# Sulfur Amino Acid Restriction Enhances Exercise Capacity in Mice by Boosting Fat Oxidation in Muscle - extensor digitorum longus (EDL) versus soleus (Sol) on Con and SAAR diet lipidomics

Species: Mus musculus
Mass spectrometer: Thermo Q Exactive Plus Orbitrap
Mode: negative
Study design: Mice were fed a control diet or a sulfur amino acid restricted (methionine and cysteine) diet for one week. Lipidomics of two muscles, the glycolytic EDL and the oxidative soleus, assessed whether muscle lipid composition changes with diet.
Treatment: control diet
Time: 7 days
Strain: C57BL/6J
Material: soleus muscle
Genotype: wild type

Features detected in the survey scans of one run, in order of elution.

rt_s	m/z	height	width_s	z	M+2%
390	401.219	3.6e5	85	-	-
390	355.177	3.5e5	40	-	-
390	807.375	3.0e5	11	-	-
390	518.269	2.9e5	18	-	-
390	371.172	2.7e5	11	-	-
390	475.218	2.7e5	10	-	-
391	313.202	9.8e5	17	-	-
391	917.460	8.6e5	18	1	-
391	323.150	8.2e5	18	-	-
391	523.276	7.2e5	19	-	-
391	507.281	5.9e5	32	-	-
391	449.240	5.3e5	21	-	-
391	415.234	4.7e5	95	-	-
391	237.113	4.7e5	11	-	-
391	267.124	4.6e5	29	-	-
391	359.208	3.9e5	39	-	-
391	485.239	3.2e5	38	-	-
391	760.360	3.0e5	11	-	-
391	716.335	2.9e5	42	-	-
391	221.118	2.7e5	10	-	-
391	453.250	2.5e5	43	-	-
393	355.213	7.6e5	36	-	-
393	733.343	7.4e5	15	-	-
393	339.218	7.0e5	61	-	-
393	445.245	5.9e5	32	-	-
393	687.360	5.2e5	8	-	-
393	686.325	4.7e5	31	-	-
393	647.365	4.7e5	38	-	-
393	443.229	4.6e5	40	-	-
393	735.343	4.5e5	32	-	-
393	419.230	4.4e5	28	-	-
393	829.442	3.8e5	24	-	-
393	751.413	2.9e5	18	-	-
393	557.296	2.7e5	42	-	-
394	554.246	1.0e6	12	1	-
394	659.307	1.0e6	19	1	51
394	496.204	9.6e5	10	-	-
394	583.253	9.4e5	22	-	-
394	697.328	6.2e5	24	-	-
394	479.214	5.6e5	6	-	-
394	443.265	5.0e5	42	-	-
394	594.050	4.5e5	7	-	-
394	433.246	4.3e5	47	-	-
394	413.218	4.3e5	81	-	-
394	567.295	4.3e5	8	-	-
394	596.046	4.2e5	8	-	-
394	387.239	2.9e5	50	-	-
394	485.217	2.6e5	11	-	-
394	349.166	2.6e5	39	-	-
396	275.165	1.1e6	12	-	-
396	295.192	8.9e5	25	-	-
396	223.170	6.5e5	12	-	-
396	545.296	5.5e5	44	-	-
396	409.223	4.8e5	33	-	-
396	879.397	4.4e5	14	-	-
396	219.103	3.9e5	10	-	-
396	633.349	3.7e5	43	-	-
396	387.204	3.6e5	17	-	-
396	399.203	3.5e5	80	-	-
396	381.193	3.4e5	54	-	-
396	315.124	3.4e5	6	-	-
396	337.166	3.4e5	35	-	-
396	569.316	3.3e5	10	-	-
396	509.260	3.2e5	11	-	-
396	491.287	3.1e5	53	-	-
396	471.224	2.9e5	14	-	-
396	645.349	2.4e5	44	-	-
397	585.270	1.1e6	31	1	37
397	531.281	1.1e6	32	1	-
397	681.370	8.4e5	35	1	-
397	411.239	7.9e5	33	-	-
397	265.181	7.2e5	24	-	-
397	641.297	7.0e5	36	1	-
397	341.197	6.7e5	56	-	-
397	511.232	6.6e5	61	1	39
397	495.281	6.1e5	17	-	-
397	501.271	5.9e5	38	-	-
397	311.169	5.7e5	7	-	-
397	755.407	5.7e5	31	-	-
397	747.320	5.5e5	21	-	-
397	313.166	5.3e5	31	-	-
397	612.289	5.1e5	33	-	-
397	325.185	4.8e5	6	-	-
397	691.356	4.5e5	35	-	-
397	455.266	4.4e5	46	-	-
397	610.273	4.3e5	29	-	-
397	379.177	4.0e5	29	-	-
397	473.276	4.0e5	57	-	-
397	499.292	3.9e5	56	-	-
397	525.212	3.5e5	18	-	-
397	513.269	3.5e5	47	-	-
397	421.226	3.5e5	7	-	-
397	975.503	3.4e5	14	-	-
397	469.281	3.2e5	46	-	-
397	401.255	3.1e5	63	-	-
397	661.379	3.1e5	6	-	-
397	483.260	2.8e5	36	-	-
397	717.348	2.6e5	14	-	-
397	652.323	2.6e5	21	-	-
397	726.359	2.4e5	14	-	-
397	497.275	2.3e5	38	-	-
397	535.311	2.2e5	43	-	-
398	607.334	1.2e6	35	1	-
398	755.371	1.1e6	13	1	-
398	805.363	9.5e5	14	1	34
398	517.266	9.1e5	35	-	-
398	663.360	7.3e5	40	-	-
398	901.465	7.0e5	19	1	-
398	357.192	5.8e5	71	-	-
398	421.245	5.8e5	24	-	-
398	649.344	5.3e5	51	-	-
398	663.324	5.2e5	49	-	-
398	457.281	5.2e5	50	-	-
398	647.329	5.0e5	54	-	-
398	589.286	4.9e5	38	-	-
398	471.260	4.6e5	51	-	-
398	593.318	4.5e5	42	-	-
398	661.344	4.3e5	46	-	-
398	617.317	3.8e5	39	-	-
398	573.328	3.6e5	42	-	-
398	529.302	3.5e5	57	-	-
398	885.471	3.4e5	28	-	-
398	571.311	3.3e5	44	-	-
398	293.140	3.1e5	64	-	-
398	501.307	3.0e5	60	-	-
398	469.244	3.0e5	46	-	-
398	779.407	2.9e5	39	-	-
398	700.304	2.8e5	14	-	-
398	739.412	2.8e5	22	-	-
398	475.292	2.4e5	25	-	-
398	305.140	2.3e5	8	-	-
398	373.224	2.3e5	24	-	-
400	827.428	1.1e6	24	1	-
400	533.297	1.1e6	35	1	-
400	673.285	1.0e6	15	1	23
400	589.323	6.8e5	42	-	-
400	301.166	6.5e5	15	-	-
400	515.286	6.1e5	44	-	-
400	789.368	6.0e5	28	-	-
400	315.182	5.8e5	40	-	-
400	397.223	4.3e5	53	-	-
400	587.306	4.2e5	44	-	-
400	735.381	4.1e5	57	-	-
400	385.224	4.0e5	54	-	-
400	863.403	3.9e5	17	-	-
400	485.276	3.5e5	47	-	-
400	753.355	3.5e5	18	-	-
400	668.315	3.4e5	49	-	-
400	645.311	3.3e5	36	-	-
400	793.386	3.2e5	35	-	-
400	631.333	3.2e5	61	-	-
400	577.323	2.9e5	42	-	-
400	538.251	2.7e5	7	-	-
400	487.292	2.7e5	47	-	-
400	675.360	2.5e5	29	-	-
401	575.308	7.5e5	40	1	-
401	737.397	6.7e5	38	-	-
401	811.434	5.6e5	31	1	-
401	739.375	5.2e5	40	-	-
401	509.216	4.8e5	29	-	-
401	441.250	4.5e5	43	-	-
401	758.346	4.4e5	17	-	-
401	679.318	4.3e5	42	-	-
401	329.197	4.2e5	33	-	-
401	643.310	3.8e5	33	-	-
401	723.380	3.6e5	40	-	-
401	705.371	3.3e5	56	-	-
401	327.160	3.1e5	24	-	-
401	425.255	3.0e5	44	-	-
401	719.386	2.8e5	46	-	-
401	959.509	2.6e5	10	-	-
401	531.317	2.3e5	39	-	-
401	885.432	2.3e5	11	-	-
402	325.166	1.1e6	42	-	-
402	381.229	6.9e5	28	-	-
402	267.160	6.8e5	54	-	-
402	435.224	5.8e5	10	-	-
402	413.255	5.6e5	54	-	-
402	677.339	5.1e5	43	-	-
402	309.135	4.9e5	10	-	-
402	751.376	4.6e5	43	-	-
402	699.337	4.6e5	32	-	-
402	737.360	4.6e5	43	-	-
402	721.365	4.5e5	60	-	-
402	559.313	3.8e5	56	-	-
402	601.322	3.8e5	17	-	-
402	265.144	3.8e5	21	-	-
402	795.402	3.5e5	54	-	-
402	405.181	3.3e5	6	-	-
402	479.286	3.1e5	22	-	-
402	773.373	2.9e5	32	-	-
402	777.392	2.7e5	39	-	-
402	439.234	2.5e5	29	-	-
402	869.438	2.4e5	26	-	-
402	703.355	2.3e5	25	-	-
402	511.291	2.2e5	38	-	-
402	263.853	2.1e5	7	-	-
402	459.297	2.1e5	39	-	-
404	665.339	9.6e5	44	1	-
404	311.187	9.0e5	35	-	-
404	715.332	6.8e5	36	-	-
404	367.213	5.9e5	63	-	-
404	363.182	5.3e5	40	-	-
404	287.223	5.2e5	26	-	-
404	591.338	4.8e5	39	-	-
404	809.418	3.9e5	54	-	-
404	483.297	3.9e5	49	-	-
404	825.412	3.8e5	42	-	-
404	811.396	3.7e5	35	-	-
404	415.271	3.3e5	43	-	-
404	867.460	2.8e5	31	-	-
404	791.370	2.8e5	18	-	-
404	664.363	2.7e5	32	-	-
404	941.498	2.4e5	20	-	-
404	665.302	2.4e5	7	-	-
404	455.188	2.2e5	6	-	-
404	359.244	1.9e5	18	-	-
405	657.290	1.1e6	32	1	27
405	301.202	9.8e5	28	-	-
405	323.187	9.5e5	22	-	-
405	219.176	6.1e5	15	-	-
405	684.309	4.8e5	31	-	-
405	793.423	3.2e5	38	-	-
405	738.400	2.7e5	28	-	-
405	653.340	2.7e5	22	-	-
405	790.372	2.5e5	10	-	-
405	847.409	2.4e5	7	-	-
405	541.301	2.0e5	26	-	-
407	229.181	1.1e6	17	-	-
407	345.148	1.0e6	11	-	-
407	371.244	5.8e5	40	-	-
407	626.267	5.0e5	11	-	-
407	427.270	4.8e5	49	-	-
407	349.130	4.2e5	10	-	-
407	957.492	3.2e5	20	-	-
407	347.144	3.0e5	8	-	-
407	742.351	2.9e5	26	-	-
407	234.976	1.8e5	51	-	-
408	477.250	1.2e6	31	1	-
408	296.223	8.3e5	10	-	-
408	329.140	8.0e5	11	-	-
408	385.260	6.8e5	49	-	-
408	517.302	4.9e5	42	-	-
408	883.455	3.6e5	28	1	-
408	723.344	2.5e5	25	-	-
409	311.150	9.9e5	31	-	-
409	237.150	4.8e5	54	-	-
409	265.108	4.7e5	10	-	-
409	719.349	4.0e5	43	1	-
409	391.175	3.0e5	14	-	-
409	271.171	3.0e5	8	-	-
409	585.327	2.0e5	20	-	-
411	315.218	1.0e6	17	1	-
411	375.181	9.9e5	17	-	-
411	369.228	6.0e5	46	-	-
411	233.118	3.8e5	11	-	-
411	322.239	3.5e5	8	-	-
411	333.171	3.3e5	56	-	-
411	513.307	3.2e5	45	-	-
411	443.302	2.8e5	58	-	-
411	379.213	2.6e5	46	-	-
411	575.343	2.3e5	20	-	-
411	423.239	1.9e5	21	-	-
411	331.155	1.9e5	22	-	-
412	325.202	9.4e5	61	-	-
412	223.028	9.4e5	22	-	-
412	439.270	4.4e5	42	-	-
414	241.145	1.1e6	38	-	-
414	223.170	1.0e6	11	-	-
414	221.118	7.9e5	10	-	-
414	383.244	6.2e5	63	-	-
414	231.175	4.4e5	17	-	-
414	520.028	2.9e5	8	-	-
414	405.250	2.8e5	11	-	-
414	239.060	2.5e5	18	-	-
414	279.124	2.3e5	18	-	-
414	522.025	2.2e5	8	-	-
414	502.020	1.9e5	8	-	-
414	301.145	1.6e5	10	-	-
415	353.234	1.1e6	22	1	-
415	251.129	7.2e5	32	-	-
415	315.161	6.0e5	35	-	-
415	503.287	4.2e5	47	-	-
415	361.166	4.0e5	35	-	-
415	471.297	4.0e5	46	-	-
415	584.256	1.9e5	6	-	-
415	853.443	1.8e5	15	-	-
415	371.186	1.8e5	6	-	-
415	761.397	1.5e5	18	-	-
416	247.170	7.7e5	22	-	-
416	335.187	7.5e5	44	1	-
416	321.171	4.6e5	54	-	-
416	247.134	4.3e5	13	-	-
416	453.286	2.7e5	50	-	-
416	557.333	2.3e5	49	-	-
416	585.248	1.9e5	6	-	-
416	763.412	1.4e5	22	-	-
418	367.249	8.0e5	28	1	-
418	497.312	3.1e5	49	-	-
418	363.146	2.9e5	7	-	-
418	775.375	1.5e5	17	-	-
418	539.322	1.5e5	40	-	-
418	648.331	1.3e5	10	-	-
419	347.187	1.1e6	51	1	-
419	399.275	7.3e5	40	-	-
419	365.233	3.5e5	63	-	-
419	308.159	2.6e5	11	-	-
419	703.392	1.5e5	15	-	-
421	245.155	1.6e5	49	-	-
422	321.132	8.1e5	8	-	-
422	441.286	7.4e5	32	1	-
422	533.313	2.6e5	7	-	-
422	456.015	1.9e5	13	-	-
422	313.218	1.6e5	13	-	-
423	423.275	2.8e5	61	-	-
423	495.259	2.5e5	11	-	-
423	387.275	2.2e5	49	-	-
423	454.018	2.0e5	8	-	-
423	629.353	1.6e5	18	-	-
423	617.355	1.5e5	10	-	-
425	425.291	5.3e5	58	-	-
425	395.208	3.8e5	14	-	-
425	535.343	3.4e5	50	-	-
425	511.328	2.2e5	57	-	-
425	541.338	2.0e5	51	-	-
425	467.265	2.0e5	31	-	-
425	541.265	1.9e5	7	-	-
425	361.179	1.9e5	8	-	-
425	400.279	1.7e5	32	-	-
425	559.349	1.6e5	33	-	-
425	293.335	1.5e5	8	-	-
425	335.150	1.5e5	17	-	-
426	317.176	3.3e5	82	-	-
426	339.145	2.3e5	28	-	-
426	835.431	1.9e5	15	-	-
426	371.162	1.7e5	7	-	-
426	280.164	1.6e5	17	-	-
426	587.360	1.6e5	8	-	-
426	529.338	1.5e5	53	-	-
426	359.150	1.4e5	7	-	-
428	261.113	5.6e5	10	-	-
428	381.265	4.2e5	99	-	-
428	283.138	3.8e5	19	-	-
428	329.153	3.8e5	17	-	-
428	629.408	3.4e5	7	-	-
428	287.129	3.1e5	10	-	-
428	429.286	2.9e5	57	-	-
428	303.160	2.7e5	35	-	-
428	495.296	2.0e5	42	-	-
428	525.307	1.7e5	15	-	-
428	487.329	1.6e5	32	-	-
428	677.375	1.4e5	18	-	-
428	357.171	1.4e5	13	-	-
429	417.226	8.9e5	12	1	-
429	220.147	7.9e5	14	-	-
429	500.058	7.5e5	12	1	-
429	397.260	6.5e5	47	1	-
429	235.170	6.1e5	15	-	-
429	671.454	4.9e5	7	1	-
429	431.221	4.7e5	7	-	-
429	428.301	4.5e5	10	-	-
429	331.249	3.9e5	15	-	-
429	499.328	3.6e5	49	-	-
429	309.153	3.5e5	11	-	-
429	211.053	3.0e5	12	-	-
429	207.175	2.6e5	10	-	-
429	384.312	2.6e5	8	-	-
429	373.260	2.2e5	32	-	-
429	326.206	2.1e5	25	-	-
429	343.260	2.0e5	11	-	-
429	543.354	2.0e5	50	-	-
429	305.140	1.6e5	8	-	-
429	366.200	1.6e5	17	-	-
429	583.348	1.6e5	24	-	-
429	603.335	1.6e5	15	-	-
429	384.248	1.5e5	22	-	-
429	385.178	1.4e5	10	-	-
429	433.220	1.4e5	15	-	-
429	599.343	1.3e5	12	-	-
430	291.160	1.2e6	17	1	-
430	337.202	9.2e5	47	1	-
430	501.271	5.9e5	10	-	-
430	591.427	4.8e5	7	-	-
430	411.275	3.9e5	57	-	-
430	347.244	3.4e5	19	-	-
430	389.161	3.4e5	11	-	-
430	457.200	3.1e5	7	-	-
430	343.155	3.1e5	11	-	-
430	215.129	3.1e5	12	-	-
430	527.323	3.0e5	42	-	-
430	327.161	2.9e5	11	-	-
430	261.150	2.7e5	50	-	-
430	467.302	2.7e5	56	-	-
430	254.119	2.7e5	7	-	-
430	201.150	2.6e5	39	-	-
430	494.069	1.6e5	7	-	-
430	254.148	1.6e5	7	-	-
430	553.338	1.5e5	29	-	-
432	329.234	9.4e5	36	1	-
432	249.186	8.3e5	18	-	-
